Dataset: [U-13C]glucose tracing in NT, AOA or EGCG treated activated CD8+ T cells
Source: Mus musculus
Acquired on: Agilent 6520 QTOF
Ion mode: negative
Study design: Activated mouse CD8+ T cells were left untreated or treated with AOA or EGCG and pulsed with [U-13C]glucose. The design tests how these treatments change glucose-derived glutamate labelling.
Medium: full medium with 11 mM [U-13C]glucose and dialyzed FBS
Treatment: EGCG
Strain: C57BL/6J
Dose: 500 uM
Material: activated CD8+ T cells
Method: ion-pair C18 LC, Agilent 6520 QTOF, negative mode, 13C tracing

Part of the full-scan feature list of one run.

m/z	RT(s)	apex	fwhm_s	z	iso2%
647.913	372	1.2e3	2	-	-
1055.836	372	1.1e3	3	-	-
890.358	372	1.4e3	2	1	-
924.342	372	1.2e3	2	1	-
1026.324	372	1.1e3	2	-	-
851.878	372	1.6e3	2	-	-
955.972	373	1.9e3	4	-	-
648.859	373	1.9e3	2	-	-
992.334	373	1.1e3	4	-	-
788.848	373	1.2e3	2	-	-
890.836	373	1.2e3	4	-	-
1059.798	374	1.7e3	3	-	-
1297.751	374	1.2e3	3	1	-
1167.306	374	2.2e3	5	-	-
1127.783	374	1.5e3	3	1	-
1201.453	374	1.2e3	3	-	-
856.839	374	1.2e3	3	-	-
1331.751	374	1.2e3	3	-	-
861.352	374	4.1e3	2	-	-
1302.769	374	3.7e3	3	1	-
1201.289	374	2.4e3	3	-	-
1269.107	374	1.2e3	3	-	-
1246.446	374	1.2e3	3	-	-
1201.103	374	1.1e3	2	-	-
1234.779	375	4.4e3	3	1	-
827.361	375	4.0e3	3	2	-
1404.751	375	3.8e3	3	-	-
1472.739	375	2.9e3	3	1	14
1065.325	375	2.9e3	7	2	-
1370.759	375	2.9e3	3	1	-
1031.321	375	2.8e3	3	-	-
1133.299	375	2.6e3	2	2	-
794.864	375	2.4e3	3	-	-
1269.281	375	2.2e3	4	-	-
1540.725	375	2.1e3	2	1	-
1291.439	375	1.6e3	2	1	-
690.878	375	1.4e3	3	-	-
1223.450	375	1.4e3	2	-	-
1291.782	375	1.3e3	3	-	-
1155.465	375	1.3e3	3	-	-
